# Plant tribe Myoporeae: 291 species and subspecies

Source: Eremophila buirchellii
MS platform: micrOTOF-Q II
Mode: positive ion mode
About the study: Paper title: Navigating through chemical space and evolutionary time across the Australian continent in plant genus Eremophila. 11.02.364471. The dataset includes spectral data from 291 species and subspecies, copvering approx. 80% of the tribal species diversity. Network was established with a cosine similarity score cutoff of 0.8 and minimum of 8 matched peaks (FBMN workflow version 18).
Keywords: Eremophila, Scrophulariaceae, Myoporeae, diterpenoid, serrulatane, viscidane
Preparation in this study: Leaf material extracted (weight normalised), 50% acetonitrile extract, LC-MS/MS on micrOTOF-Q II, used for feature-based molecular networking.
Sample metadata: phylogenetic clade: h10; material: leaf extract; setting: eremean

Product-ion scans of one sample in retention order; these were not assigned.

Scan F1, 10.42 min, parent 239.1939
67.0531 ... 249
69.0694 ... 135
79.0534 ... 111
81.0694 ... 411
91.0570 ... 84
93.0700 ... 259
95.0853 ... 1000
105.0699 ... 425
107.0849 ... 594
109.1017 ... 488
119.0850 ... 324
121.1018 ... 312
133.1028 ... 207
135.1176 ... 99
147.1174 ... 377
161.1296 ... 209
163.1467 ... 131
203.1816 ... 138

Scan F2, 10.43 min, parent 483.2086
83.0498 ... 199
95.0858 ... 100
107.0850 ... 117
125.0611 ... 1000
135.1164 ... 503
146.0558 ... 136
181.1240 ... 477
236.0869 ... 101
283.0742 ... 164
285.0805 ... 102
301.0826 ... 162
329.0800 ... 208
337.1571 ... 274
399.1475 ... 138
427.1442 ... 154
437.2037 ... 732
438.2190 ... 250
483.2134 ... 161

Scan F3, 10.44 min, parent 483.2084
81.0699 ... 68
83.0482 ... 245
107.0852 ... 80
125.0598 ... 1000
135.1171 ... 345
146.0577 ... 132
163.1084 ... 71
181.1225 ... 410
182.1244 ... 72
257.0913 ... 76
283.0713 ... 117
285.0893 ... 70
329.0815 ... 110
427.1565 ... 115
437.2074 ... 527
438.2072 ... 164
438.2675 ... 112
483.2097 ... 208

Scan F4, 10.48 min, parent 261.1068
81.0712 ... 56
83.0490 ... 1000
95.0123 ... 516
95.0831 ... 96
96.0125 ... 53
105.0704 ... 57
119.0199 ... 103
137.0221 ... 74
137.0592 ... 83
165.0537 ... 76
179.0844 ... 46
205.0512 ... 44

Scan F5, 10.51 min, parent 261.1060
67.0538 ... 60
81.0695 ... 77
83.0488 ... 1000
84.0590 ... 72
95.0129 ... 784
95.0866 ... 177
96.0850 ... 60
119.0097 ... 60
123.0779 ... 74
125.0923 ... 48
137.0274 ... 67
177.0545 ... 161
185.1350 ... 52
203.0999 ... 61
205.0470 ... 76
207.0721 ... 83

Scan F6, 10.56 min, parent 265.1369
79.0568 ... 68
81.0324 ... 70
81.0708 ... 87
83.0486 ... 489
85.0646 ... 129
91.0537 ... 75
95.0132 ... 688
105.0684 ... 62
119.0845 ... 255
121.1001 ... 59
125.0607 ... 108
129.0683 ... 132
135.0786 ... 58
135.1103 ... 68
145.0639 ... 61
147.0815 ... 1000
151.0815 ... 70
175.0773 ... 72

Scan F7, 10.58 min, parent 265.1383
79.0522 ... 70
81.0706 ... 100
83.0507 ... 430
84.0510 ... 64
85.0649 ... 146
91.0519 ... 173
93.0694 ... 60
95.0136 ... 786
97.0641 ... 89
105.0703 ... 113
107.0493 ... 72
107.0864 ... 108
119.0861 ... 293
125.0571 ... 122
129.0688 ... 135
147.0803 ... 1000
148.0835 ... 106
175.0706 ... 84

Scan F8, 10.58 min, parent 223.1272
71.0127 ... 157
79.0561 ... 114
81.0681 ... 131
83.0473 ... 173
93.0686 ... 198
95.0127 ... 1000
95.0481 ... 94
95.0861 ... 323
96.0125 ... 143
97.0639 ... 114
105.0677 ... 107
107.0859 ... 245
108.0902 ... 89
119.0848 ... 117
121.1007 ... 107
125.0603 ... 87
133.0999 ... 109
179.1466 ... 100

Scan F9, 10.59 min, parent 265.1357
79.0531 ... 122
81.0339 ... 85
81.0674 ... 145
83.0506 ... 380
85.0651 ... 72
91.0544 ... 55
93.0671 ... 49
95.0127 ... 556
97.0620 ... 65
119.0862 ... 168
121.0991 ... 49
125.0612 ... 79
129.0689 ... 171
147.0803 ... 1000
148.0825 ... 121
149.0986 ... 48
165.0849 ... 62
173.0563 ... 53

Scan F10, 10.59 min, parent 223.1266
77.0392 ... 76
79.0552 ... 176
81.0693 ... 190
83.0470 ... 192
91.0563 ... 67
93.0691 ... 106
95.0130 ... 1000
95.0832 ... 226
97.0633 ... 60
105.0694 ... 50
107.0519 ... 90
107.0853 ... 155
109.1030 ... 56
123.0787 ... 67
133.0998 ... 56
135.1195 ... 80
159.1293 ... 56
179.1446 ... 53

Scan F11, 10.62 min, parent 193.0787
79.0541 ... 335
81.0332 ... 205
81.0724 ... 120
91.0547 ... 446
92.0576 ... 104
93.0727 ... 84
95.0129 ... 1000
95.0479 ... 83
103.0553 ... 87
105.0719 ... 115
107.0476 ... 92
115.0509 ... 81
117.0683 ... 163
119.0860 ... 504
128.0621 ... 157
129.0700 ... 406
132.0581 ... 68
147.0805 ... 309

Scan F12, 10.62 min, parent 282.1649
79.0539 ... 99
81.0369 ... 30
81.0693 ... 71
83.0482 ... 85
91.0567 ... 49
95.0127 ... 269
97.0656 ... 49
105.0692 ... 36
107.0483 ... 26
119.0856 ... 162
125.0613 ... 89
129.0707 ... 123
147.0810 ... 1000
148.0835 ... 105
165.0918 ... 38
175.0747 ... 32
193.0856 ... 56

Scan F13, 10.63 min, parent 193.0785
79.0532 ... 397
81.0326 ... 310
81.0680 ... 189
91.0542 ... 778
93.0712 ... 78
95.0132 ... 1000
97.0646 ... 67
103.0534 ... 65
104.0618 ... 90
105.0684 ... 147
107.0482 ... 185
115.0552 ... 103
117.0703 ... 231
119.0839 ... 795
128.0609 ... 117
129.0701 ... 514
132.0563 ... 179
147.0821 ... 469

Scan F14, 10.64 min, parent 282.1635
79.0554 ... 45
81.0335 ... 27
81.0705 ... 100
83.0509 ... 44
91.0592 ... 24
93.0704 ... 56
95.0118 ... 313
97.0638 ... 52
105.0699 ... 28
107.0476 ... 22
119.0856 ... 152
125.0598 ... 88
129.0692 ... 108
147.0804 ... 1000
148.0843 ... 98
165.0906 ... 48
175.0753 ... 23
193.0865 ... 59

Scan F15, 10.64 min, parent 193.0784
77.0387 ... 98
79.0544 ... 386
81.0332 ... 266
81.0703 ... 161
91.0551 ... 786
93.0680 ... 109
95.0137 ... 1000
103.0529 ... 141
104.0615 ... 88
105.0695 ... 166
107.0499 ... 180
115.0548 ... 65
117.0693 ... 161
119.0866 ... 487
128.0594 ... 124
129.0677 ... 427
132.0582 ... 203
147.0804 ... 482

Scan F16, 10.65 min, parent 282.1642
79.0547 ... 36
81.0336 ... 34
81.0691 ... 50
83.0497 ... 122
91.0536 ... 40
95.0135 ... 202
97.0675 ... 27
117.0702 ... 21
119.0861 ... 137
120.0881 ... 30
121.1014 ... 25
125.0613 ... 107
129.0681 ... 74
147.0804 ... 1000
148.0823 ... 125
165.0916 ... 44
175.0793 ... 35
193.0852 ... 69

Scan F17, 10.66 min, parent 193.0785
77.0381 ... 155
79.0542 ... 594
81.0313 ... 245
81.0680 ... 299
91.0555 ... 808
93.0680 ... 188
95.0128 ... 1000
97.0624 ... 98
103.0532 ... 154
104.0599 ... 170
107.0510 ... 165
117.0678 ... 328
118.0743 ... 122
119.0848 ... 866
128.0604 ... 127
129.0697 ... 608
132.0591 ... 174
147.0797 ... 727

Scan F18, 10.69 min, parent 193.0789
77.0394 ... 186
79.0541 ... 506
81.0336 ... 275
81.0690 ... 177
91.0548 ... 767
93.0691 ... 91
95.0125 ... 1000
96.0147 ... 107
97.0650 ... 110
103.0558 ... 105
105.0704 ... 93
107.0478 ... 212
117.0706 ... 247
119.0861 ... 796
129.0694 ... 451
132.0559 ... 245
147.0806 ... 604
148.0865 ... 118

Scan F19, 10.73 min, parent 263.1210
79.0550 ... 213
81.0682 ... 156
83.0491 ... 771
93.0670 ... 116
95.0133 ... 777
97.0644 ... 90
105.0706 ... 151
107.0499 ... 67
117.0733 ... 112
119.0860 ... 218
125.0606 ... 105
129.0704 ... 176
133.0672 ... 123
145.0621 ... 74
147.0801 ... 1000
148.0862 ... 77
161.0589 ... 70
193.0843 ... 110

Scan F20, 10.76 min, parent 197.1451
67.0536 ... 153
69.0691 ... 53
79.0516 ... 79
81.0703 ... 141
83.0490 ... 1000
84.0484 ... 51
84.0655 ... 61
91.0514 ... 117
93.0707 ... 150
95.0856 ... 946
105.0673 ... 102
109.0621 ... 67
114.1029 ... 56
119.0870 ... 266
121.1011 ... 207
133.0985 ... 62
135.1184 ... 59
161.1345 ... 59

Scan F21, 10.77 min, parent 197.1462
67.0538 ... 204
69.0688 ... 55
79.0519 ... 78
81.0689 ... 221
83.0494 ... 816
84.0499 ... 92
91.0564 ... 133
93.0689 ... 200
95.0853 ... 1000
96.0881 ... 87
105.0685 ... 145
106.0736 ... 43
109.1021 ... 55
119.0873 ... 194
121.1009 ... 160
121.1400 ... 40
137.1324 ... 54
161.1357 ... 56

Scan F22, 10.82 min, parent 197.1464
67.0540 ... 150
69.0710 ... 72
79.0515 ... 76
81.0702 ... 254
83.0488 ... 1000
84.0482 ... 65
91.0576 ... 57
93.0687 ... 116
95.0865 ... 991
96.0866 ... 53
105.0721 ... 155
107.0831 ... 84
113.0940 ... 53
119.0879 ... 194
121.1017 ... 184
133.0999 ... 67
137.1339 ... 53
137.1665 ... 68

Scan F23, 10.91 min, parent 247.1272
81.0718 ... 23
83.0493 ... 1000
84.0526 ... 105
93.0687 ... 28
95.0126 ... 413
96.0165 ... 43
115.0544 ... 32
145.0651 ... 21
147.0759 ... 31
159.0768 ... 35

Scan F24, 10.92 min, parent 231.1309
69.0706 ... 49
81.0697 ... 109
83.0987 ... 48
91.0677 ... 40
95.0135 ... 1000
95.0858 ... 49
96.0149 ... 49
121.1018 ... 133
129.0709 ... 66
131.0558 ... 40
147.0810 ... 62
171.0802 ... 78
173.0923 ... 46

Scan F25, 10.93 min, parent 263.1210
67.0557 ... 44
81.0329 ... 43
83.0491 ... 1000
91.0556 ... 46
93.0669 ... 62
95.0129 ... 681
96.0131 ... 79
97.0582 ... 51
107.0933 ... 91
119.0836 ... 51
121.0613 ... 85
129.0778 ... 49
135.0811 ... 146
147.0780 ... 67
149.0636 ... 56
159.0748 ... 44
163.0751 ... 43
227.1013 ... 55

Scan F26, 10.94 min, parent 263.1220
69.0357 ... 119
83.0499 ... 1000
91.0545 ... 99
93.0708 ... 80
95.0131 ... 926
105.0717 ... 105
107.0849 ... 225
117.0637 ... 64
131.0826 ... 70
135.0806 ... 260
145.0661 ... 70
147.0779 ... 121
149.0603 ... 61
149.0956 ... 109
159.0807 ... 66
199.1060 ... 68
209.0963 ... 71
227.1057 ... 86

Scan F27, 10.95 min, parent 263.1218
81.0330 ... 85
83.0485 ... 650
91.0537 ... 81
93.0695 ... 66
95.0127 ... 1000
96.0181 ... 98
105.0714 ... 89
107.0861 ... 294
108.0905 ... 50
123.0406 ... 61
131.0835 ... 60
135.0798 ... 405
147.0804 ... 89
149.0598 ... 77
159.0798 ... 61
171.0923 ... 61
199.1143 ... 69
227.1090 ... 67

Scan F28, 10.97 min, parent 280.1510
83.0499 ... 181
95.0135 ... 1000
95.0535 ... 93
95.0820 ... 145
107.0846 ... 471
135.0803 ... 842
147.0828 ... 92
149.0624 ... 150
149.0937 ... 192
159.0743 ... 104
171.0827 ... 116
181.0992 ... 79
199.1101 ... 265
209.0970 ... 97
217.1203 ... 100
221.1480 ... 242
222.1572 ... 82
227.1054 ... 482

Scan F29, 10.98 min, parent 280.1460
95.0128 ... 1000
107.0842 ... 309
121.0611 ... 77
135.0800 ... 469
136.0816 ... 102
147.0805 ... 97
149.0580 ... 101
149.0929 ... 159
159.0804 ... 173
163.0798 ... 69
171.0783 ... 58
181.1006 ... 65
184.0882 ... 71
199.1115 ... 279
209.1022 ... 85
221.1516 ... 142
227.1060 ... 327
245.1193 ... 61

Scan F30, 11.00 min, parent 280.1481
91.0545 ... 65
95.0130 ... 1000
96.0181 ... 67
107.0876 ... 334
131.0849 ... 67
135.0801 ... 621
136.0855 ... 84
147.0816 ... 83
149.0577 ... 147
159.0848 ... 123
171.0771 ... 61
181.1022 ... 99
185.0947 ... 68
199.1113 ... 211
200.1080 ... 72
209.0987 ... 91
221.1568 ... 80
227.1058 ... 420

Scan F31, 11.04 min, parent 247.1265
79.0550 ... 53
83.0489 ... 1000
84.0532 ... 68
91.0543 ... 81
93.0704 ... 36
95.0128 ... 543
107.0848 ... 55
117.0701 ... 85
119.0851 ... 110
121.0645 ... 128
121.1014 ... 34
129.0711 ... 39
135.0804 ... 206
145.0664 ... 55
147.0802 ... 103
149.0601 ... 174
163.0747 ... 137
175.0746 ... 146

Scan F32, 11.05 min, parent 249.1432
83.0489 ... 822
84.0517 ... 70
91.0533 ... 115
95.0123 ... 1000
96.0163 ... 93
107.0854 ... 85
117.0680 ... 140
119.0847 ... 190
120.0900 ... 49
121.0647 ... 111
121.0979 ... 86
129.0716 ... 54
135.0797 ... 231
145.0623 ... 73
147.0796 ... 300
149.0612 ... 144
163.0753 ... 133
175.0742 ... 195

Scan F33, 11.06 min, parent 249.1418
79.0538 ... 56
81.0700 ... 76
83.0488 ... 588
91.0540 ... 121
95.0128 ... 1000
96.0163 ... 75
117.0692 ... 190
119.0853 ... 218
121.0646 ... 111
121.1020 ... 62
135.0806 ... 289
136.0823 ... 85
147.0811 ... 247
149.0607 ... 76
163.0733 ... 180
164.0778 ... 60
175.0742 ... 105
191.0668 ... 56

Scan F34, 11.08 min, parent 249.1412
79.0536 ... 75
81.0683 ... 77
83.0485 ... 572
85.0651 ... 66
91.0545 ... 112
93.0679 ... 63
95.0129 ... 1000
107.0859 ... 84
117.0695 ... 169
119.0866 ... 199
121.0639 ... 59
121.0981 ... 80
135.0806 ... 294
136.0830 ... 75
147.0799 ... 239
149.0616 ... 59
163.0754 ... 261
191.0726 ... 73

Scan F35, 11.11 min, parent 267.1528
79.0535 ... 86
83.0485 ... 1000
85.0652 ... 515
95.0124 ... 267
95.0853 ... 48
99.0462 ... 414
107.0907 ... 82
109.0981 ... 52
119.0882 ... 48
121.1032 ... 56
123.1198 ... 48
125.0565 ... 81
129.0710 ... 88
147.0809 ... 336
149.1224 ... 53
167.1100 ... 127
167.1264 ... 116
193.0877 ... 54

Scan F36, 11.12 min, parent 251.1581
79.0534 ... 196
81.0687 ... 257
83.0479 ... 938
84.0499 ... 99
85.0640 ... 326
91.0536 ... 135
93.0685 ... 142
95.0130 ... 1000
96.0165 ... 161
111.0456 ... 59
119.0833 ... 65
121.1042 ... 76
125.0576 ... 53
147.0795 ... 476
151.0762 ... 102
167.1054 ... 110
175.0757 ... 104
175.1141 ... 59

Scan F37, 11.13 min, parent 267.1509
71.0485 ... 139
81.0679 ... 104
83.0492 ... 1000
84.0526 ... 115
85.0641 ... 538
91.0537 ... 63
93.0668 ... 96
95.0126 ... 363
99.0443 ... 830
119.0850 ... 186
121.0982 ... 222
123.1180 ... 64
125.0591 ... 120
147.0811 ... 385
165.0892 ... 88
167.1051 ... 134
173.1413 ... 77
175.0859 ... 78

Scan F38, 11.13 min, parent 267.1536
67.0699 ... 71
71.0506 ... 95
83.0505 ... 928
85.0649 ... 1000
93.0702 ... 86
95.0139 ... 456
99.0438 ... 845
100.0449 ... 87
105.0820 ... 86
121.1072 ... 100
125.0614 ... 77
129.0664 ... 62
135.0941 ... 83
147.0822 ... 537
149.0897 ... 104
167.1044 ... 76
182.0959 ... 77
193.0880 ... 66

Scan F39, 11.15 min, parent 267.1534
71.0482 ... 242
81.0706 ... 90
83.0497 ... 860
85.0639 ... 1000
91.0512 ... 82
95.0140 ... 235
95.0482 ... 83
97.0722 ... 83
99.0437 ... 812
100.0467 ... 111
107.0843 ... 64
119.0834 ... 65
121.1008 ... 172
125.0602 ... 78
147.0798 ... 534
148.0862 ... 78
161.1322 ... 65
177.0901 ... 70

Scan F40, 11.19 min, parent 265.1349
83.0485 ... 1000
84.0551 ... 54
85.0634 ... 182
91.0545 ... 55
95.0122 ... 176
95.0513 ... 38
99.0444 ... 126
107.0843 ... 53
109.0996 ... 44
117.0765 ... 54
119.0866 ... 54
129.0693 ... 38
135.0819 ... 190
137.0578 ... 40
147.0813 ... 233
157.0648 ... 38
163.0753 ... 158
191.0779 ... 58

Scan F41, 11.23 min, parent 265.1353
81.0678 ... 62
83.0492 ... 1000
83.0827 ... 62
84.0521 ... 44
85.0640 ... 83
91.0564 ... 74
95.0111 ... 171
97.0724 ... 42
99.0482 ... 88
105.0719 ... 51
117.0672 ... 43
119.0848 ... 168
135.0811 ... 139
147.0815 ... 228
163.0719 ... 196
165.0863 ... 48
175.0733 ... 53
191.0644 ... 72

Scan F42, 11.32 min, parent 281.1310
83.0489 ... 1000
95.0125 ... 212
97.0632 ... 96
119.0882 ... 54
139.0773 ... 61
147.0795 ... 220
147.1142 ... 55
159.1162 ... 62
163.0833 ... 54
165.0934 ... 64
177.0871 ... 49
191.0722 ... 45
247.1451 ... 65

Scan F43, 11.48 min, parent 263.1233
67.0549 ... 33
69.0331 ... 112
79.0532 ... 110
83.0493 ... 68
91.0542 ... 42
95.0133 ... 1000
95.0823 ... 32
96.0160 ... 78
97.0278 ... 143
105.0717 ... 59
107.0856 ... 220
123.0438 ... 81
133.1001 ... 55
135.0797 ... 211
143.0907 ... 29
147.0813 ... 71
149.0975 ... 29
151.0739 ... 99

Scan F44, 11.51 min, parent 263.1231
69.0343 ... 108
79.0550 ... 47
83.0481 ... 36
91.0560 ... 99
93.0710 ... 34
95.0132 ... 1000
96.0169 ... 96
97.0279 ... 108
105.0699 ... 80
107.0845 ... 242
119.0608 ... 26
123.0425 ... 33
123.0810 ... 31
133.1016 ... 38
135.0808 ... 214
147.0806 ... 54
151.0715 ... 68
152.0760 ... 30

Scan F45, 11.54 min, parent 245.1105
67.0548 ... 67
79.0535 ... 156
81.0376 ... 60
83.0536 ... 90
91.0515 ... 59
91.0870 ... 72
95.0119 ... 1000
96.0124 ... 85
97.0283 ... 60
107.0849 ... 264
117.0708 ... 53
119.0836 ... 52
123.0438 ... 57
131.0843 ... 90
135.0796 ... 170
136.0832 ... 69
163.0855 ... 65
225.0956 ... 59

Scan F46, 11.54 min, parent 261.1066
67.0515 ... 22
69.0335 ... 65
79.0602 ... 22
81.0718 ... 28
83.0501 ... 30
91.0556 ... 74
95.0125 ... 1000
95.0817 ... 27
97.0264 ... 67
105.0674 ... 87
107.0857 ... 201
123.0423 ... 41
123.0770 ... 26
131.0892 ... 25
133.0650 ... 85
135.0800 ... 129
147.0803 ... 58
151.0766 ... 72

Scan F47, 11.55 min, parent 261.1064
69.0327 ... 40
79.0536 ... 40
91.0542 ... 43
93.0704 ... 38
95.0127 ... 1000
95.0851 ... 34
96.0140 ... 51
97.0290 ... 51
105.0699 ... 107
107.0845 ... 113
123.0446 ... 37
123.0839 ... 28
133.0642 ... 68
133.1000 ... 42
135.0789 ... 131
147.0863 ... 29
151.0758 ... 107
243.1026 ... 33

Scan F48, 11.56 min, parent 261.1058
91.0529 ... 53
95.0125 ... 1000
96.0183 ... 43
97.0266 ... 73
105.0698 ... 161
107.0906 ... 64
121.1088 ... 30
123.0453 ... 56
123.0846 ... 48
131.0858 ... 62
133.0653 ... 65
135.0798 ... 119
147.0826 ... 81
149.0959 ... 47
151.0748 ... 150
169.1048 ... 35
173.0734 ... 29
175.0756 ... 36

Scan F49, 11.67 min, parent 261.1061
79.0535 ... 33
81.0330 ... 50
81.0704 ... 35
83.0499 ... 57
91.0543 ... 40
93.0694 ... 33
95.0128 ... 1000
95.0849 ... 51
96.0157 ... 80
105.0706 ... 145
133.0658 ... 88
147.0807 ... 41
149.1024 ... 41
151.0744 ... 115
169.1026 ... 33
175.0737 ... 34
179.0829 ... 45
225.0900 ... 42

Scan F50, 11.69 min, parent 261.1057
67.0529 ... 32
81.0695 ... 50
91.0556 ... 31
95.0130 ... 1000
95.0860 ... 65
96.0174 ... 36
105.0700 ... 193
113.0208 ... 38
119.0863 ... 45
121.0643 ... 37
131.0852 ... 26
133.0657 ... 119
147.0772 ... 76
151.0761 ... 178
175.0762 ... 42
197.0962 ... 32
215.1075 ... 48
225.0895 ... 26

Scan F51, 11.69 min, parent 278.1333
81.0697 ... 99
93.0692 ... 40
95.0131 ... 1000
96.0147 ... 43
97.0642 ... 71
105.0688 ... 143
113.0220 ... 82
133.0643 ... 104
147.0797 ... 77
149.0944 ... 42
151.0744 ... 245
163.0396 ... 40
175.0774 ... 57
197.0944 ... 43
215.1008 ... 38
225.0931 ... 42
243.1010 ... 209
244.1073 ... 48

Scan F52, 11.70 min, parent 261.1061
79.0535 ... 37
91.0536 ... 39
93.0688 ... 32
95.0128 ... 1000
95.0871 ... 44
96.0162 ... 57
97.0260 ... 27
105.0702 ... 139
113.0232 ... 26
119.0862 ... 42
123.0780 ... 22
133.0670 ... 109
147.0806 ... 43
151.0760 ... 99
179.0837 ... 21
197.0957 ... 21

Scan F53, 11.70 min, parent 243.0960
67.0897 ... 68
81.0691 ... 76
91.0609 ... 94
95.0127 ... 1000
96.0157 ... 67
105.0663 ... 204
107.0852 ... 53
119.0869 ... 108
120.0987 ... 58
145.0672 ... 57
147.0780 ... 81
173.0929 ... 59
179.0844 ... 65
197.0915 ... 63

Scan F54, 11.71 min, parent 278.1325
81.0698 ... 53
93.0710 ... 49
95.0130 ... 1000
95.0862 ... 77
105.0715 ... 81
113.0241 ... 84
119.0855 ... 35
133.0652 ... 104
147.0798 ... 101
149.0961 ... 81
151.0766 ... 318
163.0344 ... 35
175.0760 ... 132
197.0959 ... 66
215.1064 ... 50
225.0906 ... 66
243.1000 ... 227
244.1080 ... 48

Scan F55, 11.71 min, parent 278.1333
81.0680 ... 93
93.0719 ... 47
95.0129 ... 1000
105.0686 ... 89
113.0226 ... 55
119.0850 ... 37
121.0982 ... 51
133.0654 ... 126
134.0686 ... 32
147.0790 ... 56
149.0925 ... 47
151.0758 ... 202
152.0847 ... 49
173.0986 ... 29
175.0749 ... 66
197.1027 ... 55
225.0903 ... 41
243.1013 ... 195

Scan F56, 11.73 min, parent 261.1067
79.0567 ... 32
81.0712 ... 34
83.0462 ... 33
93.0691 ... 38
95.0134 ... 1000
95.0858 ... 41
96.0165 ... 56
97.0303 ... 37
105.0691 ... 239
123.0821 ... 33
133.0665 ... 64
146.0724 ... 35
147.0825 ... 74
151.0747 ... 156
169.0984 ... 32
182.0752 ... 51
197.0945 ... 35
215.1125 ... 43

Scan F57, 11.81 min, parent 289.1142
79.0528 ... 102
81.0688 ... 245
83.0476 ... 1000
95.0841 ... 212
105.0708 ... 152
107.0860 ... 304
109.0290 ... 149
109.0652 ... 220
119.0485 ... 93
121.1040 ... 116
123.0823 ... 97
133.0650 ... 211
137.0618 ... 535
147.0769 ... 89
151.0752 ... 238
161.0618 ... 86
179.0656 ... 156
189.0482 ... 110

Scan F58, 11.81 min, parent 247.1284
79.0517 ... 92
83.0496 ... 1000
84.0526 ... 97
91.0533 ... 68
93.0663 ... 74
95.0134 ... 412
95.0871 ... 72
105.0667 ... 69
107.0836 ... 299
117.0690 ... 153
119.0893 ... 120
129.0687 ... 66
135.0795 ... 280
136.0832 ... 65
139.0674 ... 65
147.0776 ... 141
163.0747 ... 201
247.1295 ... 65

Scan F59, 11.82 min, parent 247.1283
83.0488 ... 1000
83.0911 ... 49
91.0523 ... 94
93.0712 ... 49
95.0146 ... 189
105.0717 ... 54
107.0851 ... 107
109.0993 ... 46
119.0892 ... 140
121.1030 ... 47
133.1057 ... 57
135.0789 ... 332
141.1332 ... 45
145.0647 ... 46
147.0816 ... 88
163.0774 ... 146
164.0884 ... 46
187.0741 ... 49

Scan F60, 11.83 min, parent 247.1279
69.0702 ... 48
79.0515 ... 109
83.0501 ... 1000
84.0525 ... 81
91.0544 ... 233
95.0114 ... 142
99.0521 ... 45
107.0905 ... 167
115.0558 ... 50
117.0688 ... 165
119.0877 ... 129
121.0685 ... 55
135.0803 ... 349
145.0632 ... 46
147.0776 ... 131
159.0812 ... 59
163.0775 ... 129
174.0655 ... 55

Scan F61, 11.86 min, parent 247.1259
79.0555 ... 67
81.0711 ... 55
83.0490 ... 1000
84.0532 ... 39
85.0630 ... 50
91.0541 ... 66
93.0680 ... 43
95.0125 ... 121
107.0860 ... 83
117.0694 ... 118
118.0757 ... 40
119.0896 ... 66
135.0810 ... 137
145.0652 ... 54
146.0626 ... 43
147.0823 ... 67
150.0710 ... 41
163.0782 ... 140

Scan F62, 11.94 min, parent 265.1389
79.0545 ... 70
81.0689 ... 69
83.0504 ... 154
85.0661 ... 153
91.0536 ... 79
95.0118 ... 262
95.0830 ... 61
97.0616 ... 86
111.0463 ... 59
119.0875 ... 196
125.0544 ... 65
144.0963 ... 62
147.0802 ... 1000
148.0845 ... 109
149.0923 ... 94
157.1097 ... 94
193.0852 ... 125
209.1999 ... 67

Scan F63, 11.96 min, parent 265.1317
69.0314 ... 76
79.0578 ... 60
83.0485 ... 190
85.0646 ... 183
91.0551 ... 91
95.0117 ... 250
96.0153 ... 63
111.0452 ... 81
112.0543 ... 50
119.0838 ... 155
120.0900 ... 81
129.0676 ... 124
145.1157 ... 53
147.0808 ... 1000
148.0818 ... 62
159.0787 ... 67
187.1512 ... 49
212.0970 ... 56

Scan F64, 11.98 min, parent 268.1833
79.0560 ... 101
81.0844 ... 81
83.0451 ... 130
85.0637 ... 1000
86.0647 ... 108
93.0672 ... 135
95.0102 ... 84
105.0693 ... 56
107.0521 ... 64
107.0846 ... 127
111.0423 ... 137
121.1017 ... 105
125.0647 ... 58
147.0775 ... 383
149.1009 ... 99
150.0981 ... 84
167.1093 ... 195
173.1153 ... 63

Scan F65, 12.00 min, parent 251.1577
79.0529 ... 413
81.0692 ... 526
83.0490 ... 1000
85.0644 ... 437
93.0701 ... 446
95.0134 ... 280
95.0868 ... 322
99.0096 ... 313
105.0709 ... 222
107.0857 ... 702
109.0648 ... 160
111.0442 ... 281
119.0859 ... 173
121.1010 ... 324
131.0820 ... 173
147.0765 ... 219
149.0967 ... 335
179.0698 ... 174

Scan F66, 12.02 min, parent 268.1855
79.0537 ... 184
81.0701 ... 405
83.0493 ... 1000
85.0647 ... 953
93.0698 ... 349
95.0848 ... 295
105.0654 ... 154
107.0854 ... 936
111.0437 ... 390
121.1012 ... 561
131.0847 ... 142
135.0810 ... 268
147.0797 ... 101
149.0952 ... 679
153.0912 ... 129
167.1056 ... 228
177.0938 ... 265
195.1015 ... 155

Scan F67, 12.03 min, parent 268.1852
67.0534 ... 145
79.0546 ... 135
81.0701 ... 377
83.0493 ... 1000
85.0636 ... 860
91.0526 ... 123
93.0712 ... 501
95.0866 ... 134
107.0857 ... 969
111.0430 ... 240
121.1010 ... 459
131.0853 ... 338
135.0810 ... 344
149.0964 ... 816
153.0901 ... 192
167.1066 ... 375
177.0900 ... 158
195.1035 ... 221

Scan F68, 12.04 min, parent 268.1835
79.0545 ... 100
81.0699 ... 203
83.0485 ... 1000
85.0649 ... 505
91.0551 ... 110
93.0704 ... 443
95.0858 ... 188
107.0861 ... 603
109.1013 ... 161
111.0445 ... 153
111.0793 ... 116
121.1008 ... 446
131.0870 ... 311
135.0807 ... 318
149.0966 ... 659
167.1057 ... 196
177.0891 ... 126
195.1006 ... 158

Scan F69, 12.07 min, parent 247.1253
79.0532 ... 149
81.0704 ... 132
83.0489 ... 589
93.0698 ... 125
95.0124 ... 261
117.0705 ... 261
119.0860 ... 173
131.0853 ... 475
135.0782 ... 118
143.0922 ... 129
146.0813 ... 145
159.0788 ... 1000
161.0952 ... 200
173.1314 ... 158
201.1253 ... 370
202.1308 ... 156
229.1211 ... 542
230.1311 ... 118

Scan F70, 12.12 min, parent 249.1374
79.0534 ... 184
83.0495 ... 1000
85.0638 ... 311
91.0543 ... 269
93.0673 ... 336
95.0128 ... 347
95.0847 ... 143
105.0715 ... 150
107.0483 ... 137
107.0860 ... 427
111.0422 ... 232
119.0840 ... 163
121.0651 ... 208
131.0843 ... 281
147.0816 ... 333
149.0956 ... 331
159.0837 ... 230
201.1265 ... 165

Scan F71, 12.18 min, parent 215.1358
105.0704 ... 102
129.0690 ... 102
131.0876 ... 53
141.0740 ... 54
142.0767 ... 65
143.0896 ... 79
144.0917 ... 65
145.1000 ... 216
156.0907 ... 131
157.1042 ... 60
158.0792 ... 61
159.0795 ... 1000
160.0838 ... 62
172.0899 ... 62
173.0963 ... 80

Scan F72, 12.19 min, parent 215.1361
91.0517 ... 64
105.0653 ... 108
106.0722 ... 54
119.0860 ... 59
129.0660 ... 59
130.0736 ... 52
131.0821 ... 92
131.1222 ... 95
142.0747 ... 55
143.0857 ... 131
145.1014 ... 239
156.0929 ... 113
159.0815 ... 1000
160.0849 ... 81
171.1177 ... 58
172.0906 ... 52
173.0986 ... 52
199.1057 ... 67

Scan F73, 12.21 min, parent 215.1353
91.0527 ... 59
105.0702 ... 138
116.0636 ... 42
129.0686 ... 130
129.0900 ... 65
133.1175 ... 40
142.0785 ... 52
143.0871 ... 68
144.1172 ... 40
145.1006 ... 219
156.1001 ... 101
157.0660 ... 45
157.1031 ... 40
158.0714 ... 42
159.0810 ... 1000
160.0842 ... 140
173.0933 ... 143
187.0686 ... 39

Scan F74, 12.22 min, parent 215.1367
91.0539 ... 75
105.0699 ... 155
116.0617 ... 61
129.0718 ... 64
131.0836 ... 88
142.0750 ... 75
143.0815 ... 68
145.0986 ... 219
146.1000 ... 53
156.0940 ... 131
157.1093 ... 50
158.0688 ... 67
159.0805 ... 1000
160.0835 ... 125
167.0898 ... 46
172.0839 ... 74
173.0928 ... 92
199.1042 ... 46
